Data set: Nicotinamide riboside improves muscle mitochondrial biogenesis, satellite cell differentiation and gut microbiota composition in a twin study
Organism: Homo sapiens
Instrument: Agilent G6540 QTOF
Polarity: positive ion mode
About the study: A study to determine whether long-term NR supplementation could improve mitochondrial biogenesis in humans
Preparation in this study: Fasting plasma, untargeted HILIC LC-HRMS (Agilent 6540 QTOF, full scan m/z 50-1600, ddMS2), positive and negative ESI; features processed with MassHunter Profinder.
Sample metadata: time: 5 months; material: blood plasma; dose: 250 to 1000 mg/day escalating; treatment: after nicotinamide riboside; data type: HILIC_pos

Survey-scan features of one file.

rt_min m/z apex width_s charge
0.83 140.144 1.3e4 4 1
0.83 146.082 7.2e3 3 -
0.83 386.290 4.1e3 4 1
0.83 86.060 2.4e3 3 -
0.84 136.039 4.7e3 2 -
0.84 338.233 3.3e3 4 1
0.85 314.233 8.1e4 4 1
0.85 174.149 5.5e4 2 1
0.85 284.171 2.1e4 2 -
0.85 267.144 1.1e4 2 1
0.85 310.311 4.2e3 20 -
0.86 183.113 5.0e3 3 1
0.86 146.980 4.2e3 18 -
0.86 130.159 4.2e3 12 1
0.86 190.144 4.1e3 3 -
0.88 124.112 3.3e3 3 -
0.88 158.154 3.2e3 19 1
0.88 198.128 2.8e3 38 -
0.89 184.170 8.1e4 3 1
0.89 601.265 3.5e3 5 1
0.89 116.071 2.5e3 3 -
0.90 312.217 1.6e4 3 1
0.90 160.097 6.7e3 3 -
0.90 442.353 4.7e3 4 1
0.90 96.044 4.0e3 2 -
0.90 339.345 2.9e3 32 -
0.91 805.622 2.9e3 6 -
0.92 811.669 6.8e4 6 1
0.92 809.653 1.2e4 6 1
0.92 922.010 1.1e4 20 1
0.92 300.210 5.2e3 3 1
0.92 156.138 5.1e3 3 -
0.92 807.633 3.6e3 6 -
0.92 424.363 2.5e3 151 -
0.92 371.327 2.5e3 4 -
0.93 785.653 3.0e4 6 1
0.93 799.667 5.0e3 6 1
0.93 416.337 4.5e3 4 1
0.93 797.651 3.9e3 5 1
0.94 288.218 1.7e5 3 1
0.94 783.635 8.8e3 6 -
0.94 358.259 7.0e3 3 1
0.94 414.321 4.7e3 4 1
0.94 781.620 2.5e3 5 -
0.95 310.202 5.5e4 4 1
0.95 121.051 7.0e3 18 -
0.95 276.198 4.4e3 4 1
0.95 663.454 2.8e3 19 -
0.96 757.622 2.2e4 5 -
0.96 150.059 1.7e4 2 1
0.96 86.060 6.2e3 2 -
0.96 190.144 3.5e3 3 -
0.96 755.607 3.2e3 5 1
0.97 116.107 3.6e3 3 -
0.97 202.180 3.5e3 3 -
0.97 412.305 3.1e3 4 1
0.98 666.334 1.5e4 4 1
0.98 338.342 1.1e4 34 -
0.98 228.196 3.1e3 18 1
0.98 342.184 3.1e3 3 2
0.99 729.592 9.9e4 5 1
0.99 731.605 3.4e4 5 1
0.99 727.575 1.4e4 5 1
0.99 144.982 8.4e3 19 -
0.99 274.184 5.1e3 3 1
0.99 199.108 3.0e3 3 -
0.99 103.955 2.9e3 18 -
1.00 388.306 1.1e4 3 1
1.01 386.291 1.4e4 4 1
1.01 717.590 7.8e3 5 1
1.01 343.296 7.2e3 4 1
1.01 725.558 5.5e3 3 1
1.01 715.575 4.9e3 5 1
1.02 703.576 3.6e5 5 1
1.02 184.073 4.4e3 7 -
1.02 144.138 2.7e3 3 -
1.04 1404.125 3.1e3 4 1
1.04 274.201 2.6e3 4 -
1.05 286.202 1.1e5 4 1
1.05 61.040 3.3e4 2 -
1.05 121.072 6.0e3 2 -
1.06 701.561 1.9e5 6 1
1.07 689.560 2.6e4 6 1
1.09 675.544 9.4e4 5 1
1.09 687.543 2.7e3 5 1
1.09 131.064 2.5e3 3 -
1.10 673.528 2.4e4 4 1
1.11 142.123 4.9e3 6 -
1.11 661.528 3.1e3 5 1
1.11 103.955 2.7e3 17 -
1.11 468.389 2.6e3 50 -
1.12 360.275 1.3e4 3 1
1.12 220.119 4.6e3 2 -
1.12 432.311 3.5e3 4 1
1.13 647.513 9.9e3 5 1
1.13 358.259 4.8e3 4 1
1.13 408.368 2.7e3 43 -
1.13 450.322 2.5e3 3 1
1.14 120.065 5.1e3 4 -
1.15 139.050 1.8e4 3 1
1.15 438.379 4.5e3 155 -
1.15 645.497 2.6e3 4 1
1.15 272.187 2.5e3 4 -
1.16 508.376 5.2e3 5 1
1.16 394.353 4.1e3 43 1
1.17 260.186 2.8e4 3 1
1.17 192.160 1.7e4 3 1
1.19 568.340 1.3e4 4 1
1.19 506.361 4.3e3 4 1
1.19 146.980 3.9e3 17 -
1.19 302.196 2.5e3 2 -
1.20 570.354 5.1e3 4 -
1.20 526.431 3.4e3 37 -
1.21 544.340 4.3e4 4 1
1.21 494.361 2.8e3 4 1
1.22 546.355 2.1e4 4 1
1.23 524.372 2.1e5 4 1
1.23 284.295 3.1e3 18 -
1.24 522.356 2.9e5 4 1
1.24 480.345 6.0e4 4 1
1.24 144.982 8.6e3 17 -
1.24 1045.717 6.4e3 3 1
1.24 1001.693 2.5e3 3 1
1.25 1043.703 7.0e3 4 1
1.26 542.323 7.5e3 5 1
1.26 592.471 4.9e3 4 1
1.27 510.356 1.2e4 4 1
1.27 1041.687 8.4e3 3 1
1.27 118.122 4.4e3 2 -
1.28 520.341 4.6e5 4 1
1.28 1039.673 1.3e4 5 1
1.28 558.297 2.4e3 3 1
1.29 1015.673 3.5e4 3 1
1.29 566.453 2.9e3 4 1
1.30 496.341 9.6e5 3 1
1.30 991.674 5.4e4 3 1
1.30 332.244 5.0e4 3 1
1.30 184.074 1.9e4 4 -
1.30 552.401 6.0e3 4 1
1.30 478.330 2.9e3 4 1
1.31 550.387 1.8e4 4 1
1.31 518.323 1.3e4 4 1
1.31 572.370 1.0e4 4 1
1.31 564.439 3.9e3 4 1
1.31 534.296 3.1e3 4 1
1.32 568.341 1.2e5 3 1
1.32 1063.673 1.0e4 3 1
1.32 538.387 4.8e3 3 1
1.33 494.324 2.3e4 4 1
1.33 1019.703 1.1e4 3 1
1.33 1087.671 3.1e3 4 1
1.33 272.185 2.5e3 2 -
1.34 544.341 2.5e5 4 1
1.34 158.103 4.9e3 5 -
1.34 1091.702 3.8e3 4 1
1.34 536.371 3.3e3 4 1
1.35 291.046 6.5e3 5 -
1.35 482.324 5.4e3 4 1
1.35 1089.686 2.7e3 5 1
1.36 114.066 2.5e6 4 1
1.36 227.126 1.3e6 3 1
1.36 546.355 9.3e4 5 1
1.36 1067.704 1.5e4 5 1
1.36 86.071 1.2e4 4 -
1.36 59.060 3.8e3 4 -
1.37 524.372 9.4e5 4 1
1.38 1045.720 7.0e4 4 1
1.38 289.047 1.2e4 5 1
1.38 1065.688 9.6e3 5 1
1.38 158.154 4.0e3 4 -
1.39 522.356 1.8e6 4 1
1.39 246.171 4.8e4 4 1
1.39 542.324 3.3e4 4 1
1.39 504.345 3.1e3 4 1
1.40 1043.705 9.4e4 3 1
1.40 1031.703 7.3e3 3 1
1.40 1063.671 7.0e3 3 1
1.41 1041.688 1.5e5 3 1
1.41 510.357 8.4e4 4 1
1.41 468.308 1.1e4 4 1
1.41 1029.690 1.1e4 3 1
1.41 585.271 5.3e3 3 1
1.41 1061.656 3.3e3 3 1
1.41 280.155 2.5e3 4 -
1.43 520.340 3.1e6 3 1
1.43 1039.674 2.2e5 2 1
1.43 502.329 4.1e3 4 1
1.43 558.296 2.8e3 4 1
1.43 1104.603 2.6e3 2 1
1.44 1005.692 6.9e3 3 1
1.44 1535.002 4.3e3 3 1
1.45 1015.675 4.2e5 4 1
1.45 1511.005 7.7e3 3 1
1.45 125.000 4.6e3 6 -
1.45 1037.655 4.1e3 4 1
1.45 1027.699 2.6e3 3 1
1.45 166.063 2.4e3 5 -
1.46 496.341 5.8e6 4 1
1.46 991.675 7.0e5 3 1
1.46 508.374 2.5e4 5 1
1.46 184.073 2.3e4 5 1
1.46 478.329 1.0e4 4 1
1.46 1487.007 9.0e3 3 1
1.46 1004.702 2.7e3 3 -
1.47 258.111 2.5e3 5 -
1.48 518.324 6.0e4 4 1
1.48 1013.656 1.6e4 4 1
1.48 142.086 1.1e4 6 1
1.48 534.296 7.0e3 5 1
1.49 989.658 3.4e4 4 1
1.50 494.325 2.5e5 4 1
1.50 977.664 6.9e3 3 1
1.51 482.326 8.0e4 3 1
1.51 202.181 1.1e4 2 1
1.51 508.341 9.2e3 3 1
1.51 516.307 2.7e3 4 1
1.52 526.431 3.2e3 114 -
1.52 132.102 2.5e3 7 -
1.53 482.359 7.4e4 3 1
1.53 319.166 2.8e3 4 1
1.54 137.046 4.1e4 3 1
1.54 266.139 6.5e3 4 1
1.54 338.342 5.9e3 7 -
1.54 250.105 2.9e3 4 1
1.54 286.104 2.6e3 4 -
1.57 247.145 1.2e5 3 1
1.57 468.309 1.1e5 4 1
1.57 188.071 9.7e3 3 1
1.57 60.080 2.8e3 3 -
1.57 228.196 2.6e3 8 -
1.58 244.154 5.2e3 3 1
1.58 490.291 4.0e3 4 1
1.64 151.144 5.6e4 2 1
1.64 76.076 3.7e4 3 1
1.64 166.073 1.3e4 3 1
1.64 257.150 5.1e3 4 -
1.64 482.405 4.4e3 103 -
1.65 258.109 3.7e3 4 -
1.65 194.118 2.5e3 5 -
1.68 304.212 6.0e4 4 1
1.70 143.118 2.7e3 5 -
1.71 181.053 6.3e3 3 1
1.71 310.311 3.8e3 108 -
1.72 232.155 5.8e4 4 1
1.72 245.150 2.7e3 4 -
1.73 526.292 3.1e3 4 1
1.76 502.293 3.1e3 4 1
1.77 160.076 2.0e4 3 1
1.78 177.102 1.9e4 4 1
1.80 438.298 2.4e3 4 1
1.82 480.309 2.6e3 4 1
1.84 134.117 1.9e4 4 1
1.86 312.131 4.3e3 4 1
1.87 145.134 2.9e3 5 -
1.89 271.093 8.9e3 4 1
1.89 478.292 6.3e3 4 1
1.89 243.135 5.0e3 4 1
1.90 540.366 3.2e3 4 1
1.91 199.083 4.1e3 4 1
1.92 240.102 1.0e4 4 1
1.95 192.106 2.6e3 4 -
1.97 548.276 6.1e3 4 1
1.99 526.293 2.0e4 4 1
2.00 528.306 3.3e3 5 1
2.02 502.293 2.3e4 4 1
2.02 524.275 5.5e3 4 1
2.03 243.134 3.3e3 5 -
2.03 352.165 3.3e3 4 1
2.05 512.335 1.3e4 6 1
2.06 482.324 1.1e4 4 1
2.06 504.307 5.5e3 5 1
2.09 480.309 1.6e4 4 1
2.09 303.075 3.2e3 5 1
2.09 551.212 2.7e3 3 -
2.09 130.050 2.4e3 4 -
2.10 265.119 5.9e4 4 1
2.10 287.101 2.5e4 4 1
2.10 309.156 9.4e3 5 -
2.16 478.293 3.2e4 4 1
2.17 500.275 9.2e3 5 1
2.17 298.115 2.5e3 4 -
2.17 663.453 2.5e3 66 -
2.21 454.293 1.3e4 4 1
2.21 476.276 5.2e3 4 1
2.23 130.061 3.5e3 4 -
2.25 160.134 1.6e5 4 1
2.26 218.139 6.9e4 4 1
2.30 121.051 8.8e3 105 -
2.36 250.145 3.9e3 4 1
2.39 137.071 2.3e4 4 1
2.57 118.086 5.6e3 94 -
2.57 276.182 5.4e3 4 -
2.59 64.016 2.6e3 8 -
2.84 144.982 9.4e3 104 -
2.84 103.955 3.4e3 103 -
2.84 627.534 3.3e3 6 1
2.90 146.980 4.3e3 104 -
2.96 198.128 2.7e3 109 -
2.97 284.295 3.0e3 106 -
3.14 84.911 4.9e3 4 -
3.22 204.124 1.7e6 5 1
3.22 145.049 4.9e3 5 1
3.22 85.028 4.8e3 5 -
3.22 144.102 3.3e3 6 -
3.28 242.079 6.5e3 5 -
3.29 542.732 6.4e3 8 -
3.29 458.771 5.1e3 7 -
3.29 710.654 3.4e3 8 -
3.30 626.693 3.5e3 7 -
3.30 794.616 3.3e3 7 1
3.30 964.538 2.8e3 7 1
3.30 132.102 2.7e3 5 -
3.30 1132.459 2.6e3 6 1
3.31 878.577 3.0e3 7 1
3.31 1048.497 2.6e3 7 1
3.31 962.538 2.5e3 7 1
3.32 79.990 4.3e4 9 1
3.32 544.730 3.0e3 7 1
3.32 1046.499 2.8e3 7 -
3.34 122.925 4.9e4 6 1
3.34 290.848 1.8e4 7 1
3.34 206.887 1.6e4 5 1
3.35 81.988 3.9e3 9 -
3.37 196.074 3.4e3 4 -
3.41 158.118 5.3e3 4 1
3.42 118.086 3.4e3 4 -
3.43 112.896 2.0e4 5 -
3.43 262.758 3.7e3 6 -
3.43 336.691 3.5e3 14 -
3.43 186.829 2.5e3 4 -
3.44 260.761 2.7e3 6 -
3.54 338.342 3.8e4 6 1
3.54 922.010 7.3e3 11 1
3.54 173.092 4.0e3 7 -
3.55 114.893 1.0e4 16 -
3.55 79.990 3.5e3 29 -
3.56 158.068 3.1e3 10 -
3.60 146.117 4.3e4 7 1
3.61 382.379 6.9e3 9 1
3.74 424.363 2.4e3 70 -
3.77 286.129 3.2e3 6 1
3.79 132.102 3.5e3 7 -
3.80 262.165 4.3e3 6 1
3.81 526.431 2.9e3 71 -
3.83 482.405 3.9e3 70 -
3.86 144.102 4.0e4 5 1
3.87 175.108 4.9e3 6 -
3.88 570.458 2.4e3 47 -
3.89 394.353 3.9e3 69 -
3.89 284.295 2.4e3 27 -
3.90 130.159 3.6e3 40 -
3.90 310.311 3.3e3 32 1
3.91 198.128 2.9e3 67 -
4.00 438.379 4.7e3 63 -
4.00 125.107 2.7e3 49 -
4.01 178.086 6.2e3 4 1
4.06 118.086 1.7e6 6 1
4.06 235.166 2.8e4 3 1
4.06 176.140 7.2e3 5 1
4.06 58.065 6.3e3 5 -
4.06 257.148 2.6e3 3 -
4.07 59.073 9.7e3 6 1
4.07 162.124 8.4e3 6 1
4.07 156.042 7.8e3 5 1
4.07 140.068 2.8e3 6 -
4.17 175.071 2.8e3 4 -
4.21 130.086 3.7e4 4 1
4.23 166.087 3.7e5 4 1
4.23 120.081 6.4e4 4 1
4.23 131.049 2.9e3 3 -
4.31 132.102 5.7e5 4 1
4.31 86.096 9.6e4 4 1
4.31 186.113 8.8e3 4 1
4.34 143.072 2.8e3 4 -
4.34 249.061 2.8e3 3 -
4.35 205.098 3.7e5 4 1
4.35 188.071 1.1e5 4 1
4.35 243.053 1.4e4 3 1
4.35 159.092 8.9e3 4 1
4.35 146.060 7.2e3 4 1
4.35 132.081 3.9e3 4 -
4.35 409.187 3.7e3 2 1
4.35 144.080 3.3e3 4 -
4.35 192.065 2.9e3 4 -
4.35 118.065 2.8e3 4 -
4.36 209.092 1.8e4 4 1
4.37 176.129 2.6e3 4 -
4.42 130.086 3.9e3 4 -
4.42 146.980 3.0e3 38 -
4.43 144.102 4.6e4 4 1
4.43 144.982 5.4e3 52 -
4.45 229.155 2.6e4 5 1
4.49 148.097 7.3e3 3 -
4.49 338.342 3.5e3 35 -
4.51 248.150 1.2e4 5 1
4.53 138.055 3.4e5 3 1
4.54 132.102 3.2e5 3 1
4.54 86.096 5.9e4 4 1
4.59 192.138 2.4e3 31 -
4.62 195.123 2.5e3 45 1
